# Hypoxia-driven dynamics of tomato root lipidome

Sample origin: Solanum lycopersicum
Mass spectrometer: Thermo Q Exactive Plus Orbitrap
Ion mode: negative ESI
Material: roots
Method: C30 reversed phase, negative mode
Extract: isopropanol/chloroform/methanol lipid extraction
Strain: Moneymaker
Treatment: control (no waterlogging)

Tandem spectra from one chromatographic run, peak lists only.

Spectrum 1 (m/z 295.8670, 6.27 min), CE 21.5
Peak,mass,int
1,71.039,0.711
2,71.043,0.391
3,71.046,0.243
4,183.876,0.199
5,200.859,1.000

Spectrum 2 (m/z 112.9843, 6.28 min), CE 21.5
Peak,mass,int
1,68.994,1.000
2,112.984,0.097

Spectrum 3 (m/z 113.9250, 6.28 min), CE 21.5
Peak,mass,int
1,68.994,0.159
2,69.998,0.136
3,70.028,0.005
4,86.123,0.006
5,97.930,0.114
6,98.029,0.005
7,113.925,1.000

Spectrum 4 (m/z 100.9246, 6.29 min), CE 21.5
Peak,mass,int
1,99.924,0.289
2,100.899,0.006
3,100.925,0.265
4,100.932,1.000
5,100.963,0.005

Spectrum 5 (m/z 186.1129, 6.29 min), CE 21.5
Peak,mass,int
1,71.035,0.046
2,71.040,0.127
3,71.044,0.092
4,71.047,0.053
5,99.924,0.063
6,125.096,0.473
7,139.888,0.054
8,142.897,0.070
9,158.893,0.094
10,169.086,0.050
11,186.113,1.000

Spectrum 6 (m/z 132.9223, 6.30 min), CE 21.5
Peak,mass,int
1,71.035,0.019
2,100.932,0.094
3,115.919,1.000
4,116.920,0.048
5,132.922,0.171

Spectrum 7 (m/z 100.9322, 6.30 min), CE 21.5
Peak,mass,int
1,99.924,0.243
2,100.900,0.007
3,100.925,0.223
4,100.932,1.000
5,100.967,0.007

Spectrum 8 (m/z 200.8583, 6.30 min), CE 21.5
Peak,mass,int
1,99.924,0.084
2,200.859,1.000

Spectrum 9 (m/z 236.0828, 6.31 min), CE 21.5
Peak,mass,int
1,69.911,0.532
2,69.915,0.953
3,87.924,0.285
4,91.930,0.333
5,103.919,0.578
6,115.039,0.144
7,145.930,0.272
8,146.938,0.242
9,176.024,0.959
10,178.040,1.000
11,190.928,0.152
12,236.084,0.321

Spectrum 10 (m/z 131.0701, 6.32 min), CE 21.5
Peak,mass,int
1,71.036,0.055
2,71.041,0.062
3,71.044,0.049
4,85.064,0.073
5,86.905,0.026
6,87.044,0.149
7,98.938,0.077
8,99.924,0.321
9,113.925,1.000
10,131.070,0.120

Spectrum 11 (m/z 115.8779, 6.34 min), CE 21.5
Peak,mass,int
1,99.924,1.000
2,115.878,0.062

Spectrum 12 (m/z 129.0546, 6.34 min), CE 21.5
Peak,mass,int
1,52.979,0.163
2,60.906,0.192
3,85.028,0.450
4,97.930,0.177
5,99.924,1.000
6,100.924,0.168
7,129.054,0.462
